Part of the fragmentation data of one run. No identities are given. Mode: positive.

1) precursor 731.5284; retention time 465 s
Top (over 50%): m/z 731.529
High (15 to 50%): m/z 727.954
Mid (4 to 15%): m/z 729.470, 728.453, 309.277, 728.959, 311.294, 215.130, 727.446
Low (up to 4%): m/z 729.973, 727.791, 225.153, 210.122, 145.103, 312.306, 729.572, 729.803, 322.270, 308.267, 283.262, 99.048, 310.281, 727.888, 728.762, 199.132, 627.541, 161.127, 89.060, 180.139, 99.060, 313.167, 728.115, 693.942, 725.451

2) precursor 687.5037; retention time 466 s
Top (over 50%): m/z 687.502
Mid (4 to 15%): m/z 685.446, 684.430, 683.928, 309.282, 311.295, 215.132, 685.758
Low (up to 4%): m/z 685.493, 117.092, 133.085, 684.944, 186.125, 253.142, 621.429, 683.465, 684.530, 227.206, 309.193, 453.364, 389.240, 89.058, 312.316, 333.243, 426.382, 233.183, 378.285, 685.948, 115.076, 310.276, 358.206, 125.062, 134.105

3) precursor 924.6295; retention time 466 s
Top (over 50%): m/z 924.631
Mid (4 to 15%): m/z 227.198
Low (up to 4%): m/z 921.602, 309.278, 922.012, 639.356, 920.600, 311.292, 923.081, 920.642, 283.261, 922.610, 323.257, 312.301, 922.559, 920.511

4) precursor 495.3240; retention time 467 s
Top (over 50%): m/z 495.321
Mid (4 to 15%): m/z 311.295, 85.099, 493.326, 493.354
Low (up to 4%): m/z 133.086, 339.820, 175.112, 311.263, 293.318, 436.814, 453.340, 381.291, 399.284, 152.059, 278.292, 387.228, 297.268, 155.098, 167.109, 265.159, 201.132, 229.145, 429.368, 185.078, 211.149, 431.399, 433.402, 121.104, 336.220, 437.341, 87.081, 127.149, 151.111, 175.073, 202.119

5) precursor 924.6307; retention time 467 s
Top (over 50%): m/z 924.630
Mid (4 to 15%): m/z 227.201
Low (up to 4%): m/z 921.612, 922.616, 920.603, 920.671, 923.081, 639.358, 922.028, 228.208

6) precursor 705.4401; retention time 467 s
Top (over 50%): m/z 705.438
High (15 to 50%): m/z 311.298, 703.471, 309.277, 702.957
Mid (4 to 15%): m/z 215.131, 133.088, 312.294, 540.460, 702.442, 702.507, 184.078, 213.148, 245.125, 311.220, 307.262, 701.479
Low (up to 4%): m/z 199.130, 401.760, 426.411, 283.270, 663.161, 696.969, 109.106, 702.180, 427.356, 245.225, 309.183, 268.118, 316.210, 437.343, 700.623

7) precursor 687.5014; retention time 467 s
Top (over 50%): m/z 687.502, 683.924
High (15 to 50%): m/z 684.430, 685.436
Mid (4 to 15%): m/z 117.092, 684.932, 311.299, 186.123, 683.427, 309.278, 235.165, 215.125, 310.284, 195.121, 133.085, 685.946, 215.146
Low (up to 4%): m/z 244.167, 361.209, 163.151, 684.078, 175.137, 685.015, 278.207, 668.417, 233.171, 323.256, 393.228, 326.229, 631.486, 312.300, 423.364, 425.288, 684.021, 283.260, 409.241

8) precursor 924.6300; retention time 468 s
Top (over 50%): m/z 924.631
Mid (4 to 15%): m/z 227.201
Low (up to 4%): m/z 920.582, 922.568, 309.278, 922.622, 921.598, 311.296, 920.676, 639.360, 228.207, 921.999, 923.068, 215.120, 325.280, 923.013, 921.487

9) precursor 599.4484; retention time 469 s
Top (over 50%): m/z 599.448
High (15 to 50%): m/z 597.388, 597.710
Mid (4 to 15%): m/z 597.875
Low (up to 4%): m/z 596.424, 596.377, 221.135, 309.279, 199.131, 89.058, 227.207, 187.144, 596.890, 137.095, 161.094, 133.081, 579.457, 192.106, 597.043, 254.203, 190.093, 199.156, 201.117, 433.311, 143.104, 192.139, 227.170, 409.342, 453.367, 250.234, 308.730, 387.223, 531.388

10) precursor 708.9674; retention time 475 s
Top (over 50%): m/z 705.502, 708.967
High (15 to 50%): m/z 706.502
Mid (4 to 15%): m/z 705.988, 704.500

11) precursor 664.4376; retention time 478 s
Top (over 50%): m/z 661.477, 664.437, 660.475
High (15 to 50%): m/z 662.472
Mid (4 to 15%): m/z 661.958, 133.087

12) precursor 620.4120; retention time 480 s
Top (over 50%): m/z 620.410, 540.008
High (15 to 50%): m/z 617.449, 393.969, 477.990, 558.013
Mid (4 to 15%): m/z 455.988, 413.977, 331.954, 245.938, 618.446, 475.994, 289.946, 247.931, 351.961, 269.935, 274.933, 246.920, 616.452, 617.938, 415.973, 267.944, 287.949, 285.950, 212.917, 329.959, 290.925, 541.021, 248.917, 457.985, 309.949, 311.948, 243.941, 349.965, 204.972
Low (up to 4%): m/z 391.979

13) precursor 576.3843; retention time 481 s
Top (over 50%): m/z 576.386
High (15 to 50%): m/z 573.425
Mid (4 to 15%): m/z 574.423, 572.418
Low (up to 4%): m/z 89.059, 565.896, 573.908, 337.312, 243.155, 177.118, 439.248, 572.478, 221.139, 341.343, 133.084, 232.128, 155.097

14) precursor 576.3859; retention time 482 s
Top (over 50%): m/z 576.386
High (15 to 50%): m/z 573.428
Mid (4 to 15%): m/z 574.416
Low (up to 4%): m/z 573.917, 232.128, 572.422, 337.311, 133.088, 177.112, 166.089, 566.406, 385.361, 565.375, 89.059, 79.054, 312.199, 210.117, 378.215

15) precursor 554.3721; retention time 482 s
Top (over 50%): m/z 554.371
Mid (4 to 15%): m/z 551.388, 177.114, 417.244
Low (up to 4%): m/z 89.059, 552.368, 133.084, 221.142, 543.374, 199.129, 188.102, 311.295, 333.183, 298.174, 543.883, 144.073, 254.138, 85.095, 417.738, 380.289, 314.258, 276.155, 243.149, 312.303, 551.900, 552.858, 168.102, 298.684, 552.101, 533.469, 299.147

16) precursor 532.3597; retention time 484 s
Top (over 50%): m/z 532.360
Mid (4 to 15%): m/z 529.399, 177.112, 89.059
Low (up to 4%): m/z 521.368, 530.361, 395.227, 133.083, 530.405, 188.104, 232.133, 203.099, 227.129, 395.728, 320.187, 254.141, 529.885, 529.336, 90.065, 138.016, 234.151, 525.290, 96.036, 81.035, 102.067, 276.169, 476.547, 525.323, 246.143, 287.153, 391.201, 271.166, 336.773, 465.305, 521.873, 245.135

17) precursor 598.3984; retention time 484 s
Top (over 50%): m/z 598.398
Mid (4 to 15%): m/z 596.422, 89.059, 210.114, 133.084
Low (up to 4%): m/z 199.133, 298.167, 177.107, 595.903, 595.923, 583.444, 587.414, 276.153, 311.294, 323.269, 461.767, 275.169, 510.857, 166.093, 232.132, 415.066, 595.364, 159.078, 323.298, 375.189, 265.067, 341.287, 507.286, 191.129, 254.140, 282.204

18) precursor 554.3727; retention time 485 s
Top (over 50%): m/z 554.370
Mid (4 to 15%): m/z 551.390, 177.114
Low (up to 4%): m/z 552.389, 199.129, 551.889, 254.141, 133.087, 166.087, 89.060, 141.157, 311.288, 241.125, 502.149, 227.125, 205.091, 481.269, 125.092, 134.094, 151.111, 127.150, 144.075, 221.136, 393.366, 519.406, 155.102, 167.096, 358.771, 546.880, 552.457

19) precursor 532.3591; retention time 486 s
Top (over 50%): m/z 532.360
Mid (4 to 15%): m/z 89.061, 521.368
Low (up to 4%): m/z 133.085, 530.397, 529.398, 155.104, 530.342, 472.920, 245.137, 283.182, 393.194, 135.118, 188.101, 526.294, 530.840, 375.297, 529.888, 173.110, 254.143, 243.154, 395.233, 229.144, 358.238, 461.305, 402.296, 433.336, 127.074, 512.391, 199.115, 515.418, 528.304, 87.043, 177.113

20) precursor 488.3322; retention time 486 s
Top (over 50%): m/z 488.333
Mid (4 to 15%): m/z 89.061, 485.367, 235.130, 133.082, 253.290, 351.202
Low (up to 4%): m/z 254.147, 188.104, 177.108, 79.064, 168.109, 189.089, 113.130, 141.174, 232.133, 237.162, 287.168, 310.284, 486.385, 209.759, 289.154, 429.197, 289.110, 436.358, 263.152, 169.065, 207.090, 210.116, 327.199, 285.177, 450.438, 478.813, 102.067, 173.079, 334.268

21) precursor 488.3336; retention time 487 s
Top (over 50%): m/z 488.332
Mid (4 to 15%): m/z 233.116, 199.122, 227.203, 133.084, 177.113, 235.134, 127.148, 485.406, 485.354
Low (up to 4%): m/z 337.316, 486.338, 272.186, 351.714, 166.093, 476.214, 419.784, 141.092, 205.118, 480.361, 89.058, 466.773, 90.069, 107.069, 124.082, 279.158, 210.130, 465.769, 131.070, 370.293, 125.093, 471.347, 91.054, 288.172, 479.256

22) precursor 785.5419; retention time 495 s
Top (over 50%): m/z 785.543
Mid (4 to 15%): m/z 783.502, 783.557, 782.488, 309.281, 783.978, 781.506, 782.009, 782.988
Low (up to 4%): m/z 87.052, 337.232, 782.601, 485.290, 783.869, 389.214, 133.091, 332.910, 111.116, 535.333, 566.914, 196.148, 769.386, 175.131, 217.106, 288.087, 748.435, 781.920, 295.171, 321.249, 783.423, 234.832, 311.296, 317.186, 763.969, 239.122

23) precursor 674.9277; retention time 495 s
Top (over 50%): m/z 674.923
High (15 to 50%): m/z 671.944, 671.472, 672.453, 227.200
Mid (4 to 15%): m/z 672.920, 671.407, 672.948, 672.376, 309.279, 177.115, 311.299, 121.079, 199.130, 283.265, 151.077, 373.184, 195.148, 337.253, 672.311, 304.159, 616.457, 182.091, 360.146, 391.778, 641.349, 319.182, 89.059, 135.077, 407.230, 652.326, 666.971

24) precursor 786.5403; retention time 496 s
Top (over 50%): m/z 786.537
High (15 to 50%): m/z 783.518
Mid (4 to 15%): m/z 784.546, 782.505, 782.990, 309.279, 784.493, 184.074, 784.988, 784.058, 133.089, 783.885, 199.134, 784.867, 111.117, 525.334, 153.051, 339.329, 310.282, 411.274, 783.986, 227.207, 784.211
Low (up to 4%): m/z 783.435, 252.147, 688.952, 467.373, 518.799, 679.459, 402.941, 545.347, 699.451, 375.930, 721.480, 397.244, 624.549

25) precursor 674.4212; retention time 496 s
Top (over 50%): m/z 674.427
High (15 to 50%): m/z 671.466, 227.201, 671.939, 672.445, 672.408
Mid (4 to 15%): m/z 283.276, 311.289, 335.183, 156.116, 228.198, 227.117, 320.109, 666.135, 626.876, 121.104, 273.162, 635.033, 175.154, 419.241, 310.299, 313.270, 349.191, 155.108, 341.337, 186.127, 270.160, 496.858, 199.139, 267.174, 309.271, 97.099, 171.137, 171.086, 350.307, 631.276

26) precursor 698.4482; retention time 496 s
Top (over 50%): m/z 698.442, 696.438
High (15 to 50%): m/z 696.943, 695.438, 695.949, 309.281, 696.524, 439.264, 81.072, 311.294
Mid (4 to 15%): m/z 483.365, 185.128, 694.955, 489.331, 621.894, 109.104, 227.201, 217.195, 133.104, 89.059, 689.165, 227.129, 221.150, 363.229, 233.192, 470.335, 273.182, 121.108, 249.225, 403.251, 686.958

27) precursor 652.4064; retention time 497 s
Top (over 50%): m/z 652.411
High (15 to 50%): m/z 650.460, 227.201
Mid (4 to 15%): m/z 649.445, 649.924, 400.240, 329.230, 358.202, 637.462, 648.498, 428.385, 228.201, 339.318, 93.069, 175.098, 373.265, 189.100, 226.150, 417.280, 575.889, 99.114, 116.077, 213.109, 377.236, 261.121, 458.667, 160.109, 269.209, 331.211, 425.350

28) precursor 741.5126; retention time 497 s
Top (over 50%): m/z 741.513
Mid (4 to 15%): m/z 739.479, 738.457, 739.951, 738.519, 720.491, 739.407, 101.064, 309.279, 239.171, 227.201, 738.974, 739.580, 312.301, 161.099, 199.135, 739.533, 135.115
Low (up to 4%): m/z 155.103, 321.250, 403.239, 548.416, 695.087, 737.442, 231.157, 489.282, 385.279, 719.478, 737.640, 171.118, 737.922, 99.052, 736.487

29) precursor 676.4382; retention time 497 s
Top (over 50%): m/z 676.444, 674.419
High (15 to 50%): m/z 673.479, 674.925
Mid (4 to 15%): m/z 672.934, 311.297, 401.248, 217.100, 296.283, 184.071, 655.386, 339.330, 674.624, 283.267, 437.306, 652.907, 673.932, 154.092, 460.314, 623.469, 248.156, 526.345, 618.705, 121.061, 199.131, 526.779, 144.094, 108.086, 191.100, 634.563, 227.198, 503.359

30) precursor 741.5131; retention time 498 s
Top (over 50%): m/z 741.512
High (15 to 50%): m/z 739.507, 739.471
Mid (4 to 15%): m/z 739.973, 199.144, 737.975, 311.297, 309.288, 738.973, 237.161, 738.494, 119.084, 737.495, 233.159, 500.278, 661.550, 738.565, 692.441, 143.067, 242.285, 737.655
Low (up to 4%): m/z 283.270, 720.453, 401.256, 451.191, 251.200, 710.462, 736.157, 445.289, 296.289

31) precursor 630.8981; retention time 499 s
Top (over 50%): m/z 630.898, 227.200
High (15 to 50%): m/z 627.912, 628.420, 628.449, 627.462
Mid (4 to 15%): m/z 215.151, 627.404, 628.928, 339.282, 165.168, 309.271, 319.184, 187.135, 335.203, 289.181, 254.142, 627.318, 291.208, 628.640, 591.910, 239.192, 365.692, 582.938, 206.130, 355.076, 379.178, 247.113, 339.200, 324.211, 599.407, 116.082, 293.209, 420.348

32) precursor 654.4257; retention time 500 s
Top (over 50%): m/z 654.422, 652.908, 652.412
High (15 to 50%): m/z 227.203, 651.451, 651.951
Mid (4 to 15%): m/z 309.280, 311.299, 373.255, 279.062, 351.219, 538.082, 125.094, 228.203, 650.926, 651.549, 637.466, 167.108, 145.100, 171.111, 465.354, 607.378, 632.280
Low (up to 4%): m/z 233.149, 651.088, 207.143, 650.383, 179.112, 562.244

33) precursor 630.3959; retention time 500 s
Top (over 50%): m/z 630.398
High (15 to 50%): m/z 227.200, 628.425
Mid (4 to 15%): m/z 228.207, 627.471, 628.479, 627.409, 339.331, 627.920, 137.116, 439.366, 627.756, 109.098, 423.354, 598.898, 205.096, 375.210, 121.102, 261.108, 281.091, 351.772
Low (up to 4%): m/z 94.085, 515.348, 625.353, 311.295, 572.990, 621.930, 312.284

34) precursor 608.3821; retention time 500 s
Top (over 50%): m/z 608.382
High (15 to 50%): m/z 227.200
Mid (4 to 15%): m/z 605.398, 606.396, 133.083, 279.062, 605.432, 329.226, 285.202, 286.223, 191.131, 267.268
Low (up to 4%): m/z 135.122, 228.225, 309.276, 605.904, 125.057, 606.531, 311.284, 459.369, 221.136, 365.222, 189.121, 330.238, 467.275, 185.080, 567.378, 597.366, 417.276, 157.100, 193.133, 243.174, 565.191, 574.885

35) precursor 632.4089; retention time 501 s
Top (over 50%): m/z 632.412, 630.394
High (15 to 50%): m/z 630.895
Mid (4 to 15%): m/z 227.202, 629.927, 629.424, 309.278, 427.357
Low (up to 4%): m/z 311.295, 127.101, 175.135, 109.108, 629.502, 630.713, 108.086

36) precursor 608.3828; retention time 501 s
Top (over 50%): m/z 608.385
High (15 to 50%): m/z 227.198
Mid (4 to 15%): m/z 605.431, 133.084, 149.132, 228.199, 461.801, 604.905, 606.411, 219.177, 329.237, 409.202, 531.486, 605.899, 606.364, 261.223, 309.298, 604.423
Low (up to 4%): m/z 397.323, 579.393, 333.173, 353.307, 564.456, 589.416, 227.169, 353.277, 369.192, 391.188, 444.314, 172.099

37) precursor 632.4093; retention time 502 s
Top (over 50%): m/z 632.412
High (15 to 50%): m/z 630.896, 630.392
Mid (4 to 15%): m/z 227.198, 629.927, 629.410, 89.061, 111.122
Low (up to 4%): m/z 628.923, 630.293, 623.438, 630.502, 123.115, 587.384, 273.271, 239.147, 201.135, 629.802, 149.137, 173.076, 215.144, 260.125, 265.225, 282.196, 283.262, 183.103, 186.122, 206.076

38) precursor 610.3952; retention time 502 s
Top (over 50%): m/z 610.398, 608.382
High (15 to 50%): m/z 608.882
Mid (4 to 15%): m/z 227.201, 607.920, 607.461, 228.209, 607.385, 607.407
Low (up to 4%): m/z 608.497, 131.093, 261.145, 324.252, 133.086

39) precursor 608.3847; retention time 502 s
Top (over 50%): m/z 608.383
High (15 to 50%): m/z 605.905
Mid (4 to 15%): m/z 227.204, 605.431, 228.206, 606.397, 227.149, 229.144, 606.442, 329.227, 259.174, 586.831, 545.553, 314.212, 324.206, 606.067, 273.180, 576.389, 581.447, 147.119
Low (up to 4%): m/z 131.106, 348.255, 137.093, 137.133, 391.309, 453.759, 501.461, 593.496

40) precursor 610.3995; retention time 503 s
Top (over 50%): m/z 610.398
High (15 to 50%): m/z 608.384, 608.881
Mid (4 to 15%): m/z 227.198, 228.207, 607.912
Low (up to 4%): m/z 607.418, 329.233, 201.167, 195.125, 592.489, 237.151, 125.092, 348.238, 307.264, 421.388, 107.082, 111.043, 158.117, 174.137, 275.252, 323.090, 331.213, 353.236, 101.095, 379.220, 109.066, 511.166, 608.713
